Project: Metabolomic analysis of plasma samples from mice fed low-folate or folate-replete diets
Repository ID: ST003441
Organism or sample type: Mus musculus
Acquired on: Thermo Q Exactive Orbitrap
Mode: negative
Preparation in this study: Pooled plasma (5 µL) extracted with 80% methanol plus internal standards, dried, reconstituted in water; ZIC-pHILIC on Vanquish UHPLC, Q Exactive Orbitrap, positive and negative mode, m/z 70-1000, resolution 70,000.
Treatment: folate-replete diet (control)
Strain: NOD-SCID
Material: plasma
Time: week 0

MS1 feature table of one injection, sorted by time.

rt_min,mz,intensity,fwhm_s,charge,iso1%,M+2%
10.77,409.044,4.6e4,8,-,-,-
10.77,421.039,4.5e4,5,-,-,-
10.77,238.911,4.2e4,7,-,-,-
10.79,229.012,4.0e5,12,1,6,-
10.79,135.030,4.0e5,25,-,-,-
10.79,330.954,2.8e5,6,-,-,-
10.79,284.948,2.4e5,6,-,-,-
10.79,571.042,1.5e5,13,1,25,-
10.79,392.858,1.2e5,6,-,-,-
10.79,366.975,8.1e4,5,-,-,-
10.79,294.881,7.1e4,6,-,-,-
10.79,166.018,7.1e4,8,-,-,-
10.79,210.008,7.0e4,8,-,-,-
10.79,541.030,6.4e4,17,-,-,-
10.79,235.914,6.1e4,5,-,-,-
10.79,374.960,4.8e4,9,-,-,-
10.79,336.994,4.4e4,6,-,-,-
10.79,601.140,4.3e4,9,-,-,-
10.79,254.920,4.2e4,6,-,-,-
10.79,345.008,4.2e4,6,-,-,-
10.81,307.008,1.3e5,9,-,-,-
10.81,261.029,1.1e5,8,-,-,-
10.81,326.990,8.6e4,8,-,-,-
10.81,314.959,4.7e4,6,-,-,-
10.81,312.943,4.2e4,6,-,-,-
10.82,394.847,4.0e5,26,1,12,8
10.82,203.835,2.6e5,116,-,-,-
10.82,205.833,2.4e5,118,-,-,-
10.82,288.997,2.1e5,9,-,-,-
10.82,259.013,1.8e5,12,-,-,-
10.82,298.024,1.2e5,14,-,-,-
10.82,255.913,1.1e5,31,-,-,-
10.82,410.920,8.2e4,7,-,-,-
10.82,237.903,8.1e4,31,-,-,-
10.82,136.992,6.1e4,38,-,-,-
10.82,454.814,6.1e4,25,-,-,-
10.82,224.024,4.9e4,18,-,-,-
10.82,419.012,4.6e4,37,-,-,-
10.84,103.004,2.3e5,11,-,-,-
10.84,114.936,1.3e5,205,-,-,-
10.84,232.903,9.0e4,32,-,-,-
10.84,273.008,7.2e4,11,-,-,-
10.84,669.019,6.3e4,11,-,-,-
10.84,176.928,5.3e4,12,-,-,-
10.84,526.825,4.8e4,13,-,-,-
10.84,352.891,4.3e4,25,-,-,-
10.86,333.060,1.6e5,13,-,-,-
10.86,398.887,8.2e4,11,-,-,-
10.86,265.148,7.2e4,35,-,-,-
10.86,137.941,5.8e4,17,-,-,-
10.86,316.910,4.4e4,19,-,-,-
10.86,752.745,4.1e4,14,-,-,-
10.86,291.013,4.0e4,12,-,-,-
10.88,139.007,3.9e5,17,-,-,-
10.88,259.023,3.2e5,20,-,-,-
10.88,474.814,2.6e5,15,1,11,-
10.88,436.829,2.5e5,19,-,-,-
10.88,390.901,1.7e5,11,-,-,-
10.88,135.945,1.6e5,13,-,-,-
10.88,412.870,1.5e5,18,1,17,-
10.88,610.803,1.4e5,12,-,-,-
10.88,98.974,1.3e5,17,-,-,-
10.88,335.880,1.2e5,18,-,-,-
10.88,330.880,1.1e5,19,-,-,-
10.88,632.785,1.1e5,12,-,-,-
10.88,652.759,1.0e5,12,1,19,62
10.88,357.000,8.1e4,19,-,-,-
10.88,296.983,8.1e4,11,-,-,-
10.88,554.781,7.4e4,13,-,-,-
10.88,674.742,5.6e4,12,-,-,-
10.88,432.858,5.6e4,17,-,-,-
10.88,556.789,4.8e4,22,-,-,-
10.88,302.052,4.2e4,22,-,-,-
10.88,111.020,3.9e4,70,-,-,-
10.90,193.036,4.4e5,21,1,8,-
10.90,534.805,2.9e5,15,-,-,-
10.90,163.025,2.6e5,14,-,-,-
10.90,196.895,1.7e5,18,-,-,-
10.90,196.951,1.5e5,13,-,-,-
10.90,178.941,1.1e5,11,-,-,-
10.90,510.862,1.1e5,9,-,-,-
10.90,336.877,9.2e4,15,-,-,-
10.90,360.877,8.9e4,19,-,-,-
10.90,378.888,7.8e4,26,-,-,-
10.90,178.885,7.4e4,18,-,-,-
10.90,376.836,6.8e4,14,-,-,-
10.90,428.858,6.8e4,15,-,-,-
10.90,572.792,6.8e4,12,-,-,-
10.90,316.870,6.4e4,13,-,-,-
10.90,296.895,6.3e4,22,-,-,-
10.90,630.822,5.9e4,15,-,-,-
10.90,406.035,5.6e4,24,-,-,-
10.90,538.820,4.9e4,12,-,-,-
10.90,294.928,4.1e4,8,-,-,-
10.90,552.803,4.0e4,21,-,-,-
10.92,532.844,1.4e5,18,-,-,-
10.92,221.061,1.0e5,12,-,-,-
10.92,458.854,1.0e5,15,-,-,-
10.92,167.002,5.5e4,12,-,-,-
10.92,256.918,5.4e4,14,-,-,-
10.92,492.824,4.0e4,12,-,-,-
10.94,299.016,6.0e4,13,-,-,-
10.94,504.012,5.9e4,17,-,-,-
10.94,576.762,5.6e4,17,-,-,-
10.96,198.918,3.8e5,39,-,-,-
10.96,434.865,2.0e5,27,-,-,-
10.96,277.033,8.9e4,8,-,-,-
10.96,321.064,8.0e4,11,-,-,-
10.96,518.820,6.6e4,21,-,-,-
10.96,177.004,5.3e4,18,-,-,-
10.96,285.019,4.4e4,13,-,-,-
10.98,168.991,1.9e5,11,-,-,-
10.98,317.148,8.2e4,12,-,-,-
10.98,230.992,7.6e4,13,-,-,-
10.98,467.092,4.9e4,12,-,-,-
10.98,333.028,4.8e4,11,-,-,-
10.98,335.044,4.3e4,8,-,-,-
10.98,221.947,4.0e4,13,-,-,-
11.00,238.977,2.9e5,12,-,-,-
11.00,454.839,2.4e5,26,-,-,-
11.00,351.038,7.7e4,9,-,-,-
11.00,133.022,4.8e4,8,-,-,-
11.02,274.026,1.4e5,7,-,-,-
11.02,237.981,7.5e4,11,-,-,-
11.02,116.935,7.3e4,274,-,-,-
11.02,554.826,4.6e4,31,-,-,-
11.02,230.913,4.3e4,12,-,-,-
11.04,71.014,2.0e5,11,-,-,-
11.04,118.952,1.4e5,75,-,-,-
11.04,386.970,1.2e5,6,-,-,-
11.04,308.993,9.9e4,8,-,-,-
11.04,280.910,8.3e4,35,-,-,-
11.04,282.252,5.6e4,7,-,-,-
11.04,574.799,5.4e4,15,-,-,-
11.04,450.839,4.9e4,33,-,-,-
11.04,72.993,4.4e4,11,-,-,-
11.04,540.802,4.4e4,31,-,-,-
11.06,254.937,2.2e5,14,-,-,-
11.06,272.948,1.5e5,15,-,-,-
11.06,189.005,1.5e5,12,-,-,-
11.06,252.974,7.4e4,11,-,-,-
11.06,496.795,7.2e4,24,-,-,-
11.06,216.917,4.8e4,41,-,-,-
11.06,525.994,4.3e4,34,-,-,-
11.08,316.955,2.6e5,15,-,-,-
11.08,356.862,2.2e5,39,-,-,-
11.08,133.022,7.8e4,8,-,-,-
11.10,394.932,6.7e4,13,-,-,-
11.10,385.115,5.8e4,13,-,-,-
11.10,315.959,5.8e4,17,-,-,-
11.10,438.854,5.1e4,27,-,-,-
11.10,352.862,5.0e4,41,-,-,-
11.12,314.966,2.5e5,19,-,-,-
11.12,96.960,1.1e5,12,-,-,-
11.12,294.766,5.0e4,104,-,-,-
11.12,289.033,4.8e4,12,-,-,-
11.12,848.602,4.8e4,105,-,-,-
11.14,236.988,3.0e5,24,-,-,-
11.14,105.019,3.0e5,40,-,-,-
11.14,256.911,7.7e4,32,-,-,-
11.16,336.888,2.3e5,41,-,-,-
11.16,424.050,1.2e5,15,1,19,-
11.16,358.888,1.2e5,28,-,-,-
11.16,315.880,9.8e4,17,-,-,-
11.16,396.855,9.8e4,27,-,-,-
11.16,392.944,8.8e4,14,-,-,-
11.16,476.822,7.7e4,32,-,-,-
11.16,235.992,7.5e4,36,-,-,-
11.16,316.877,7.4e4,15,-,-,-
11.16,456.847,6.6e4,32,-,-,-
11.16,313.970,6.3e4,20,-,-,-
11.16,136.950,6.1e4,88,-,-,-
11.16,416.829,6.0e4,24,-,-,-
11.16,238.900,4.9e4,39,-,-,-
11.18,139.007,3.2e5,69,-,-,-
11.18,258.992,2.7e5,17,1,11,-
11.18,176.944,5.9e4,52,-,-,-
11.18,156.937,5.9e4,45,-,-,-
11.20,421.067,3.0e5,18,1,14,-
11.20,296.870,2.9e5,32,-,-,-
11.20,308.058,2.6e5,56,-,-,-
11.20,96.977,1.6e5,83,-,-,-
11.20,392.858,1.4e5,15,1,20,-
11.20,175.947,1.1e5,44,-,-,-
11.20,335.158,8.1e4,12,-,-,-
11.20,318.877,6.2e4,24,-,-,-
11.20,340.877,5.5e4,31,-,-,-
11.20,293.136,5.4e4,11,-,-,-
11.20,380.870,5.3e4,31,-,-,-
11.22,374.848,2.5e5,13,1,15,10
11.22,294.881,2.2e5,36,-,-,-
11.22,307.152,1.5e5,13,1,19,-
11.22,254.921,7.8e4,49,-,-,-
11.22,434.814,7.0e4,11,-,-,-
11.22,332.891,6.6e4,17,-,-,-
11.22,356.899,6.5e4,38,-,-,-
11.24,390.869,2.1e5,36,1,20,-
11.24,276.896,1.7e5,33,-,-,-
11.24,230.997,1.6e5,14,-,-,-
11.24,313.891,1.3e5,37,-,-,-
11.24,235.914,1.2e5,48,-,-,-
11.24,408.880,1.1e5,36,1,24,-
11.24,220.900,1.0e5,28,-,-,-
11.24,238.911,6.8e4,33,-,-,-
11.24,217.036,5.6e4,13,-,-,-
11.24,426.891,4.8e4,33,-,-,-
11.24,187.109,4.8e4,9,-,-,-
11.26,330.902,3.1e5,44,-,-,-
11.26,372.859,1.3e5,31,1,24,-
11.26,253.924,1.1e5,43,-,-,-
11.26,298.878,7.2e4,28,-,-,-
11.26,372.972,6.3e4,20,-,-,-
11.26,135.024,4.8e4,12,-,-,-
11.26,316.888,4.3e4,25,-,-,-
11.28,260.911,1.0e5,47,-,-,-
11.28,468.932,5.3e4,9,-,-,-
11.28,428.017,5.2e4,27,-,-,-
11.30,439.098,9.0e4,9,-,-,-
11.30,277.003,6.7e4,12,-,-,-
11.30,286.014,6.5e4,65,-,-,-
11.30,278.921,4.9e4,25,-,-,-
11.30,416.866,4.1e4,39,-,-,-
11.32,328.938,2.9e5,12,-,-,-
11.32,75.009,1.7e5,21,-,-,-
11.32,203.104,1.4e5,9,-,-,-
11.32,338.888,1.2e5,59,-,-,-
11.32,406.915,7.6e4,11,-,-,-
11.32,200.944,7.1e4,70,-,-,-
11.32,309.993,6.0e4,14,-,-,-
11.32,194.997,5.4e4,17,-,-,-
11.32,152.928,5.2e4,76,-,-,-
11.32,331.902,5.1e4,42,-,-,-
11.32,261.026,4.2e4,13,-,-,-
11.34,466.944,2.1e5,15,1,22,-
11.34,390.955,1.2e5,14,-,-,-
11.34,289.116,1.1e5,8,-,-,-
11.34,544.921,4.9e4,17,-,-,-
11.36,423.023,2.4e5,9,1,15,-
11.36,387.970,1.4e5,14,-,-,-
11.36,136.863,1.1e5,40,-,-,-
11.36,346.949,9.5e4,13,-,-,-
11.36,422.027,7.4e4,7,-,-,-
11.36,223.046,6.9e4,12,-,-,-
11.36,326.974,5.7e4,9,-,-,-
11.36,348.956,4.6e4,14,-,-,-
11.38,152.987,3.9e5,11,-,-,-
11.38,310.989,2.1e5,17,-,-,-
11.38,228.997,1.4e5,13,-,-,-
11.38,316.982,6.5e4,14,-,-,-
11.38,465.948,5.3e4,14,-,-,-
11.38,317.100,4.6e4,13,-,-,-
11.40,229.047,1.7e5,24,-,-,-
11.40,239.004,1.3e5,14,-,-,-
11.40,403.148,9.2e4,9,-,-,-
11.40,135.026,8.6e4,13,-,-,-
11.40,260.893,5.9e4,55,-,-,-
11.40,238.008,4.4e4,14,-,-,-
11.42,196.929,1.3e5,68,-,-,-
11.42,182.997,1.0e5,13,-,-,-
11.42,158.944,9.2e4,68,-,-,-
11.42,157.012,6.0e4,14,-,-,-
11.42,136.962,5.9e4,81,-,-,-
11.44,201.136,1.3e5,14,-,-,-
11.44,189.052,1.1e5,13,-,-,-
11.44,176.020,8.4e4,12,-,-,-
11.44,294.906,5.7e4,36,-,-,-
11.44,192.920,4.0e4,57,-,-,-
11.46,241.980,3.1e5,11,-,-,-
11.46,134.865,2.2e5,37,-,-,-
11.46,194.906,1.0e5,67,-,-,-
11.46,241.060,8.3e4,15,-,-,-
11.46,262.964,7.2e4,11,-,-,-
11.46,124.008,6.2e4,14,-,-,-
11.46,217.977,5.4e4,13,-,-,-
11.48,271.991,8.9e4,13,-,-,-
11.48,104.035,5.6e4,11,-,-,-
11.48,219.136,5.5e4,14,-,-,-
11.48,357.000,5.5e4,11,-,-,-
11.50,236.911,8.1e4,46,-,-,-
11.50,348.913,6.3e4,44,-,-,-
11.50,337.001,5.3e4,12,-,-,-
11.51,196.867,1.4e5,193,-,-,-
11.53,567.026,5.4e4,11,-,-,-
11.53,414.978,4.2e4,9,-,-,-
11.55,428.085,4.8e5,11,1,37,7
11.55,447.064,4.2e5,12,1,17,10
11.55,523.058,2.0e5,12,1,17,-
11.55,132.031,1.2e5,12,-,-,-
11.55,545.041,1.2e5,13,1,18,-
11.55,304.062,9.1e4,12,-,-,-
11.55,383.099,6.2e4,13,-,-,-
11.55,246.062,4.6e4,17,-,-,-
11.55,485.995,4.6e4,13,-,-,-
11.57,432.093,1.2e5,12,-,-,-
11.57,175.036,1.0e5,8,-,-,-
11.57,589.005,4.3e4,12,-,-,-
11.57,272.089,4.2e4,12,-,-,-
11.59,184.986,3.3e5,21,-,-,-
11.59,303.084,2.8e5,9,1,13,-
11.59,87.009,1.8e5,42,-,-,-
11.59,306.077,1.3e5,32,1,17,-
11.59,469.046,1.2e5,12,-,-,-
11.59,285.073,1.2e5,11,-,-,-
11.59,203.057,7.2e4,25,-,-,-
11.61,144.031,1.2e5,13,-,-,-
11.61,90.019,9.3e4,23,-,-,-
11.61,226.942,9.0e4,13,-,-,-
11.61,217.072,5.5e4,27,-,-,-
11.63,275.089,3.9e5,11,1,12,-
11.63,188.021,2.9e5,11,1,8,-
11.63,318.095,4.0e4,10,-,-,-
11.65,367.029,5.2e4,12,-,-,-
11.65,339.034,4.0e4,11,-,-,-
11.67,302.148,5.1e5,11,1,10,-
11.67,390.042,8.2e4,12,-,-,-
11.67,125.025,6.7e4,14,-,-,-
11.67,145.099,6.1e4,20,-,-,-
11.67,213.985,5.7e4,12,-,-,-
11.67,324.130,5.3e4,11,-,-,-
11.67,372.119,4.1e4,10,-,-,-
11.69,390.982,9.9e4,16,-,-,-
11.69,296.123,7.0e4,11,-,-,-
11.69,314.889,6.0e4,33,-,-,-
11.71,76.970,4.4e5,85,-,-,-
11.71,665.217,1.4e5,13,1,33,-
11.73,94.983,6.9e4,10,-,-,-
11.75,154.063,1.3e5,64,-,-,-
11.75,261.073,4.4e4,11,-,-,-
11.77,237.125,3.1e5,54,-,-,-
11.77,371.099,3.0e5,12,1,20,-
11.77,208.935,1.5e5,39,-,-,-
11.77,289.068,1.2e5,11,-,-,-
11.77,118.999,1.1e5,11,-,-,-
11.77,214.940,5.1e4,63,-,-,-
11.77,360.870,4.8e4,56,-,-,-
11.79,271.058,7.7e4,10,-,-,-
11.81,885.557,3.3e5,48,1,53,-
11.81,260.126,2.3e5,11,1,11,-
11.81,149.010,1.1e5,16,-,-,-
11.81,286.913,5.8e4,44,-,-,-
11.81,236.922,4.8e4,48,-,-,-
11.83,233.925,4.9e4,39,-,-,-
11.83,247.058,3.9e4,7,-,-,-
11.85,232.925,3.1e5,42,-,-,-
11.85,146.046,2.0e5,10,-,-,-
11.85,292.892,1.3e5,38,-,-,-
11.85,310.903,1.0e5,36,-,-,-
11.85,190.036,5.5e4,8,-,-,-
11.85,256.896,5.3e4,61,-,-,-
11.85,134.973,5.3e4,43,-,-,-
11.85,396.866,4.9e4,41,-,-,-
11.85,370.870,4.4e4,33,-,-,-
11.87,173.958,1.5e5,36,-,-,-
11.87,206.047,4.9e4,49,-,-,-
11.87,238.128,4.8e4,46,-,-,-
11.89,307.152,1.2e5,26,1,14,-
11.89,887.567,9.6e4,45,1,37,-
11.89,236.106,4.7e4,51,-,-,-
11.89,116.929,4.5e4,58,-,-,-
11.91,174.955,9.4e4,39,-,-,-
11.91,162.961,8.9e4,35,-,-,-
11.91,861.557,5.3e4,44,-,-,-
11.91,228.932,5.3e4,35,-,-,-
11.91,199.958,4.8e4,13,-,-,-
11.93,298.914,7.0e4,36,-,-,-
11.93,257.925,5.9e4,50,-,-,-
11.93,140.072,4.9e4,52,-,-,-
11.93,220.937,4.8e4,46,-,-,-
11.95,224.916,8.8e4,57,-,-,-
11.95,155.947,6.9e4,35,1,20,-
11.95,79.957,5.1e4,12,-,-,-
11.95,204.914,4.4e4,32,-,-,-
11.97,156.944,7.3e4,41,-,-,-
11.97,210.932,5.5e4,45,-,-,-
11.97,187.025,4.7e4,10,-,-,-
11.97,328.926,4.7e4,30,-,-,-
11.97,74.007,4.3e4,13,-,-,-
11.99,136.008,1.9e5,15,-,-,-
11.99,336.899,1.6e5,50,1,24,-
11.99,401.110,1.4e5,14,1,22,-
11.99,200.969,1.2e5,14,-,-,-
11.99,221.952,1.1e5,13,-,-,-
11.99,238.109,9.8e4,58,-,-,-
11.99,188.940,6.2e4,33,-,-,-
11.99,406.903,4.7e4,37,-,-,-
11.99,259.921,4.1e4,38,-,-,-
12.01,203.977,3.8e5,14,-,-,-
12.01,80.965,3.2e5,160,-,-,-
12.01,168.982,2.5e5,11,-,-,-
12.01,258.921,2.1e5,46,-,-,-
12.01,112.937,8.0e4,14,-,-,-
12.01,122.968,7.0e4,42,-,-,-
12.01,226.942,5.4e4,10,-,-,-
12.01,205.973,4.2e4,12,-,-,-
12.03,313.005,1.6e5,20,-,-,-
12.03,166.975,1.5e5,10,-,-,-
12.03,236.024,1.1e5,11,-,-,-
12.03,244.953,7.3e4,10,-,-,-
12.03,79.957,5.8e4,5,-,-,-
12.03,312.008,5.1e4,14,-,-,-
